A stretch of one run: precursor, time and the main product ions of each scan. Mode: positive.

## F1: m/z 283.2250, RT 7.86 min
110.103 9
121.025 8
137.115 20
151.113 7
158.079 9
163.081 6
165.158 8
184.072 6
187.169 8
195.170 5
198.921 9
200.073 8
203.185 9
209.190 7
211.167 8
235.165 6
243.137 14
245.183 6
253.234 6
261.087 8
263.205 7
263.233 10
264.239 6
265.252 6
266.247 5
266.282 5
268.298 50
279.176 7
281.133 7
281.165 7
281.212 20
281.271 19
283.224 100

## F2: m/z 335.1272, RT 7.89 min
161.087 4
165.129 5
170.157 4
177.064 4
221.117 3
233.186 3
244.143 4
280.261 4
314.225 3
317.246 3
331.692 4
332.260 4
333.169 31
333.318 5
335.127 100

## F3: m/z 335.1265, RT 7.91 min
123.117 10
153.130 10
179.108 5
190.198 7
221.117 6
236.996 5
273.116 7
280.263 9
295.128 6
320.280 5
333.166 33
333.219 9
335.125 100

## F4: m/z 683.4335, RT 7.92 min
104.108 12
166.965 7
184.075 13
227.200 5
257.130 7
260.172 7
301.144 6
333.162 8
337.107 10
365.138 9
367.223 5
375.252 7
390.346 7
404.253 9
405.169 6
407.304 5
408.230 7
409.281 6
516.652 7
527.859 5
530.355 7
532.585 7
679.457 11
681.905 5
683.430 100

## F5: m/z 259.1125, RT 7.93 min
72.000 8
105.032 28
123.116 7
127.043 6
137.130 6
152.058 24
153.071 32
154.074 8
181.067 34
184.075 20
198.117 7
241.241 5
257.089 6
257.150 10
257.199 5
257.248 12
259.113 100

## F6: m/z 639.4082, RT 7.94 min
156.073 4
171.069 4
184.072 6
209.099 3
237.117 4
301.138 9
311.198 3
333.166 3
334.165 3
335.129 3
337.105 4
343.196 6
346.240 3
359.218 3
362.219 4
363.288 3
365.138 11
365.195 8
366.133 3
366.185 4
381.275 4
409.154 3
420.753 4
464.390 4
499.818 4
527.341 7
544.358 5
544.673 4
553.298 3
562.723 4
637.312 5
637.431 3
639.409 100

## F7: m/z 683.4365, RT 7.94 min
104.109 4
110.107 4
138.060 5
184.073 7
301.135 3
337.109 3
365.131 5
371.173 4
373.233 4
375.247 7
385.244 6
406.196 4
420.222 4
509.382 4
527.359 5
527.844 11
530.354 3
531.287 4
531.343 3
535.332 4
553.336 5
679.471 4
683.432 100

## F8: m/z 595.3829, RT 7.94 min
142.126 4
171.062 5
179.001 5
184.074 15
236.089 4
241.002 4
261.141 4
268.301 4
283.230 4
301.140 14
313.174 4
316.322 6
317.124 4
317.248 4
319.227 6
319.267 5
333.178 5
333.284 5
355.207 6
372.666 5
374.734 4
377.763 5
390.701 5
453.678 5
465.368 5
484.814 4
487.747 5
511.817 5
530.358 5
561.242 5
592.342 6
592.424 6
593.320 5
593.360 5
593.403 7
595.380 100

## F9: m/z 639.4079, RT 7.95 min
104.106 2
111.115 3
125.005 3
156.078 4
159.118 3
161.095 3
165.128 3
184.071 13
214.110 5
236.048 3
273.122 3
301.138 2
325.839 3
343.159 4
351.260 4
355.215 3
359.217 3
361.232 3
361.264 4
363.155 4
363.285 3
364.218 2
365.134 25
365.205 2
366.139 4
370.232 4
391.194 3
405.268 2
423.756 3
438.248 3
471.276 2
471.363 3
508.367 2
517.312 3
637.441 3
639.405 100

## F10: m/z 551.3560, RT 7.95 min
97.028 5
175.074 5
182.101 3
184.073 20
186.091 4
199.103 4
200.100 4
215.088 7
245.083 7
259.114 3
267.176 3
273.727 5
274.161 5
275.146 4
287.148 5
301.140 21
302.142 4
343.175 3
352.274 5
357.185 7
364.263 4
365.191 3
409.178 5
412.744 10
426.212 5
451.250 5
465.233 5
479.246 6
508.271 6
548.369 5
548.411 3
549.334 5
551.355 100

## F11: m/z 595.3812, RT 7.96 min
69.927 6
104.112 4
114.059 5
149.043 5
163.076 4
180.959 4
184.074 18
200.104 4
222.990 5
261.260 5
301.138 11
301.183 5
302.144 11
315.217 5
316.317 19
317.102 4
317.187 6
317.212 5
318.115 3
318.206 7
319.229 8
321.236 3
324.169 5
333.168 5
361.192 5
387.292 5
469.238 3
509.267 6
531.355 8
533.274 5
565.690 5
592.344 5
592.372 6
593.266 3
593.345 9
595.381 100

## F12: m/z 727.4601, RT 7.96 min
104.109 4
143.091 6
184.074 8
281.124 6
299.286 5
301.147 4
329.155 5
337.108 8
371.293 7
375.237 5
381.178 7
409.730 6
413.264 9
416.220 6
448.347 12
450.249 6
450.358 5
451.301 7
452.305 6
453.263 5
471.282 5
472.292 7
508.362 4
510.346 8
530.350 5
546.428 4
586.824 6
723.507 8
727.455 100

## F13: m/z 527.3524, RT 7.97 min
104.108 11
105.104 8
139.021 7
184.074 19
185.079 7
221.118 7
247.096 10
247.198 11
249.087 7
251.197 10
274.158 10
301.141 59
302.144 9
321.219 7
321.243 11
335.263 7
336.177 7
341.198 7
379.927 7
386.726 8
388.695 7
402.216 7
403.234 13
407.161 7
409.871 8
421.263 8
424.272 8
438.744 7
471.283 100
472.289 8
473.317 8
488.263 8
490.373 10
524.256 9
525.319 9
527.352 23

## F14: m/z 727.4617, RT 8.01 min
97.060 5
165.100 5
184.078 6
280.303 4
333.168 7
337.100 7
351.182 5
374.280 6
375.262 3
381.163 5
385.225 5
402.316 6
419.178 3
421.253 5
448.349 9
451.292 6
452.326 5
454.314 5
463.234 5
527.854 5
673.786 5
677.850 5
723.539 4
727.456 100

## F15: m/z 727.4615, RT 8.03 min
124.997 4
139.074 4
149.138 4
184.074 6
237.015 4
267.199 3
293.156 3
319.221 3
333.160 5
337.104 7
379.121 4
383.191 3
390.311 3
419.173 6
421.212 3
437.275 4
452.309 4
547.454 3
563.719 5
678.402 3
708.507 3
710.516 4
724.525 3
725.381 4
727.458 100

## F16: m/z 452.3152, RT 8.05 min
98.986 4
155.010 7
157.996 5
173.023 4
184.073 5
199.185 5
216.058 5
231.171 23
242.244 6
243.175 4
245.190 7
246.203 4
247.167 3
249.184 5
280.301 37
281.305 15
298.309 17
299.316 3
313.317 4
313.963 5
359.663 5
378.279 12
394.298 5
409.253 4
410.269 6
411.290 25
412.299 5
434.304 9
435.302 6
436.318 9
437.320 6
449.344 8
450.334 5
450.361 7
452.314 100

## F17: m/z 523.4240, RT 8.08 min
104.111 4
124.995 4
149.057 4
149.092 4
184.074 100
185.074 7
209.190 10
237.186 5
244.103 5
246.183 5
275.203 5
275.996 5
307.146 5
310.170 6
313.112 4
315.189 8
316.196 6
316.327 11
317.213 7
319.210 6
323.131 4
337.202 3
349.202 6
401.802 5
414.154 5
421.773 6
490.377 5
505.237 5
513.614 5
520.370 11
520.833 4
521.249 6
521.336 4
521.372 9
521.848 6
523.423 45

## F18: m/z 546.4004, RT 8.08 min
104.106 24
125.000 8
133.086 11
151.117 9
165.085 9
184.074 100
209.182 8
221.135 9
229.973 8
247.210 11
265.209 9
291.232 23
293.123 7
296.302 8
301.140 8
302.068 10
329.197 11
331.145 8
336.735 8
337.105 10
339.221 7
342.875 9
343.265 7
361.286 9
373.181 9
403.238 19
442.797 9
489.338 8
496.811 9
517.334 9
529.375 34
530.369 23
531.381 14
532.376 11
544.316 9
546.403 36

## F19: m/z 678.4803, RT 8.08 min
121.066 14
133.089 9
147.082 13
177.109 12
183.120 9
184.076 12
185.081 9
209.183 6
220.038 7
247.205 6
248.213 7
253.191 9
291.229 10
337.107 13
360.701 9
365.136 6
366.145 11
367.229 6
375.247 10
403.853 9
515.360 6
534.344 8
555.162 9
661.448 16
661.537 6
678.477 100

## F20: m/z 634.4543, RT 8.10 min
121.063 13
139.144 8
147.077 16
163.148 6
184.072 17
200.098 7
209.189 7
247.205 18
248.213 14
275.210 6
289.176 7
291.236 12
301.178 7
317.210 6
321.191 6
333.165 12
346.176 9
365.124 9
377.224 7
385.365 9
429.212 7
479.799 8
491.278 5
496.416 8
497.385 6
518.346 8
526.370 8
532.764 9
553.297 6
617.427 22
618.436 12
620.412 5
632.377 6
634.453 100

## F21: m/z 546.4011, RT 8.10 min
104.107 11
114.882 8
125.003 7
173.132 8
184.073 100
184.976 8
209.189 11
247.204 11
248.206 11
255.185 8
287.195 9
291.230 18
293.175 11
296.186 9
302.151 9
304.204 9
325.159 6
335.133 8
335.211 6
335.255 9
337.102 21
337.229 6
355.207 8
367.313 12
378.270 8
379.221 10
403.235 12
434.799 9
437.861 9
439.794 8
444.323 8
465.247 9
529.373 34
530.382 13
532.383 11
546.396 40

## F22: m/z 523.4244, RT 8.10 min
104.108 4
124.998 5
132.074 4
149.059 5
166.065 4
184.074 100
185.079 9
197.980 4
231.176 4
261.177 4
275.185 4
277.135 5
284.167 4
289.109 5
301.137 9
314.232 4
315.192 19
316.196 6
317.210 6
318.224 3
319.224 6
341.294 6
344.247 5
353.188 5
410.803 5
417.203 3
418.276 5
419.249 4
437.302 4
438.236 5
464.344 7
518.347 5
520.373 4
520.431 7
521.392 7
523.422 40

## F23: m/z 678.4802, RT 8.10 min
104.107 14
147.089 15
159.117 14
177.103 13
184.073 40
221.132 15
247.202 38
275.151 18
283.326 17
333.168 14
333.204 17
335.120 20
365.124 20
372.176 12
376.237 20
411.261 18
452.378 19
491.342 13
496.373 18
517.265 16
524.365 18
542.352 20
597.315 12
621.390 14
661.434 16
661.521 12
662.470 17
676.420 12
678.477 100

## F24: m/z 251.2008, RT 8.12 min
81.872 8
101.098 8
107.087 13
109.103 6
110.103 10
133.104 12
139.072 6
139.106 7
149.100 8
150.116 8
151.156 8
152.825 7
155.110 6
163.109 5
165.118 7
177.098 7
179.998 7
185.127 12
189.128 9
193.192 6
204.196 7
213.197 7
217.147 5
222.187 17
223.199 10
226.123 7
233.195 10
235.163 6
235.200 5
235.247 7
238.941 8
249.127 5
249.180 17
249.220 19
251.200 100

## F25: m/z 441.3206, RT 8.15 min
107.102 3
114.069 2
125.097 2
165.093 3
171.123 4
175.059 2
209.117 2
209.189 17
210.189 3
215.065 2
221.188 2
223.205 3
227.126 3
231.171 100
232.175 13
233.181 3
235.170 2
247.204 6
249.182 15
250.184 8
251.187 2
256.212 3
271.159 2
291.230 3
293.240 2
315.182 10
316.183 5
330.762 3
383.276 2
406.304 3
438.328 3
439.245 3
439.338 2
441.325 4

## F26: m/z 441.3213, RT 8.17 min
121.064 13
133.083 15
147.079 11
165.091 11
166.098 9
167.091 8
209.120 16
209.193 12
211.128 7
221.149 7
223.205 27
231.172 100
232.175 30
232.214 9
233.193 9
235.169 13
235.205 7
245.182 10
247.207 5
249.183 20
277.167 11
291.234 10
292.240 6
307.198 6
315.180 53
316.181 11
323.192 8
339.745 8
406.316 13
425.226 6
438.317 12
438.805 7
439.231 7
439.284 6
441.323 23

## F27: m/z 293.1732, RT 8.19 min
107.086 5
109.099 9
122.096 5
123.109 7
136.115 6
137.134 13
149.134 9
152.079 8
164.139 8
181.047 9
190.063 8
193.120 6
211.148 8
217.120 10
221.122 5
239.126 10
247.162 8
247.206 5
249.166 6
263.154 7
264.236 7
268.175 7
273.173 5
274.230 6
275.239 8
277.215 10
277.253 14
282.724 7
291.193 9
291.228 12
293.172 100

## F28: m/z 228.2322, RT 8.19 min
121.103 6
125.993 6
131.002 5
133.100 5
141.074 4
191.181 7
200.122 5
209.155 4
228.232 100

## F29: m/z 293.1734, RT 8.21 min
95.086 3
109.064 3
109.099 6
110.088 2
112.078 5
122.095 5
124.074 4
125.087 3
129.070 3
135.115 4
139.039 3
139.110 2
140.108 3
147.106 3
158.030 4
168.142 3
177.154 3
181.046 6
196.167 3
223.130 3
235.213 3
237.188 2
237.222 4
238.216 4
239.132 4
268.190 3
269.218 3
271.144 3
277.215 4
277.254 4
279.157 3
291.166 3
291.193 7
291.224 6
291.268 8
293.173 100

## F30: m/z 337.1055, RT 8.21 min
145.102 5
185.087 8
221.127 7
223.205 10
249.150 6
281.004 8
288.214 8
294.163 5
295.161 6
320.260 6
321.276 6
327.777 8
335.113 8
335.199 15
335.259 15
337.106 100

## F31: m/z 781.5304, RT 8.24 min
104.109 10
125.135 6
184.077 10
268.217 6
281.179 4
358.386 4
371.169 5
467.337 7
471.300 6
511.771 6
649.847 6
750.336 4
777.571 4
781.530 100

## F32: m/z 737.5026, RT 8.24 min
104.103 8
127.034 4
184.069 4
261.231 6
269.133 6
343.215 4
365.193 4
375.257 6
381.210 7
415.251 5
560.447 3
561.464 6
689.474 4
733.543 4
734.328 4
737.497 100

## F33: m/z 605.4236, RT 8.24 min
113.024 8
142.054 8
166.088 8
177.112 8
184.074 12
210.193 8
223.207 8
258.116 9
291.233 6
293.172 10
299.169 6
305.238 6
310.296 8
311.258 9
319.233 6
321.228 8
322.188 8
327.239 7
333.164 13
334.168 7
335.165 7
337.100 16
339.207 7
349.189 6
354.255 9
375.247 8
382.209 8
465.324 5
467.320 9
505.255 6
546.380 7
603.362 9
605.423 100

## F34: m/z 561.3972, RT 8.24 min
104.103 9
144.076 8
165.046 9
177.138 9
184.081 6
201.111 6
228.200 10
251.057 7
253.105 5
291.241 5
293.246 10
298.701 7
302.140 12
308.179 6
309.272 9
310.284 6
315.177 6
323.264 11
325.208 11
333.165 9
337.102 13
337.237 7
338.099 5
339.111 11
339.173 8
364.256 14
365.266 14
377.180 7
395.167 9
418.198 9
451.774 8
503.307 15
504.311 8
546.344 5
561.393 100

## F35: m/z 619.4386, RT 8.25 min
104.109 11
184.073 19
197.010 8
223.207 9
317.176 5
319.229 7
323.222 5
323.261 11
333.165 11
333.232 7
334.168 6
335.178 11
337.104 15
341.187 7
363.153 7
366.141 8
369.211 8
397.361 9
399.216 11
399.251 6
470.258 9
483.369 6
505.295 9
507.250 6
604.414 6
617.304 8
617.371 6
617.437 13
619.437 100

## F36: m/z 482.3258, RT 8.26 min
131.107 7
147.025 7
173.022 7
177.113 7
184.071 11
209.191 10
211.096 6
216.064 6
223.205 12
224.206 7
225.152 6
245.186 8
257.183 6
259.165 11
259.207 8
261.182 17
273.211 8
279.185 7
310.309 17
311.317 8
312.182 7
341.304 100
342.306 32
417.207 8
421.272 11
422.275 6
424.313 6
434.268 5
464.313 29
465.313 8
465.381 7
466.382 5
468.729 6
480.295 7
480.384 17
482.324 37

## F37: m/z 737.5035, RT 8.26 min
154.999 4
184.073 5
185.075 3
291.128 4
291.223 3
330.335 3
355.271 4
358.366 4
361.232 4
371.267 3
399.264 3
400.157 6
401.225 5
427.230 3
429.229 3
435.219 3
439.274 3
455.252 4
734.560 3
737.503 100

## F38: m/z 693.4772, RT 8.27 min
135.085 3
139.022 3
184.072 11
210.106 3
232.065 2
248.141 2
281.117 3
303.667 3
307.089 2
315.197 3
316.196 2
331.346 2
332.264 2
333.171 2
341.139 2
347.164 4
348.184 2
358.359 3
364.301 2
368.353 2
393.316 3
395.258 2
399.255 4
400.245 2
401.222 4
475.210 3
636.301 3
676.163 3
693.475 100

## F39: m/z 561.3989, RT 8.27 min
98.973 8
125.003 6
125.059 7
183.099 5
184.073 7
201.110 6
245.188 7
265.174 9
279.086 5
293.171 8
293.239 5
294.284 9
297.168 9
307.265 5
311.260 5
323.252 5
333.157 5
337.103 12
337.181 8
338.173 6
341.201 9
355.215 5
364.256 8
424.800 6
499.308 5
503.307 14
559.246 5
559.435 7
561.395 100

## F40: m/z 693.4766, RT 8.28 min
95.091 3
108.050 3
125.042 2
141.077 2
161.103 3
184.073 6
295.177 3
297.186 2
300.325 3
315.206 2
333.182 2
337.110 3
338.100 2
347.167 6
361.275 3
373.239 2
375.254 2
378.275 2
379.317 2
385.206 3
393.223 2
409.227 3
461.322 3
525.782 3
574.480 2
603.294 3
635.330 3
674.317 2
691.452 2
693.475 100

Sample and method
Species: Cyanobacteria
MS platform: maXis
Study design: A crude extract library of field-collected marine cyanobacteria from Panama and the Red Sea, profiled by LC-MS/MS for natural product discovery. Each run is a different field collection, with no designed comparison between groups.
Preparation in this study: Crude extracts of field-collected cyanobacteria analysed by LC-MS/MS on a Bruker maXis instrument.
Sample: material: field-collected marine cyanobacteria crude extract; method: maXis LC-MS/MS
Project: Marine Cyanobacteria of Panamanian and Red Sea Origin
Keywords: cyanobacteria
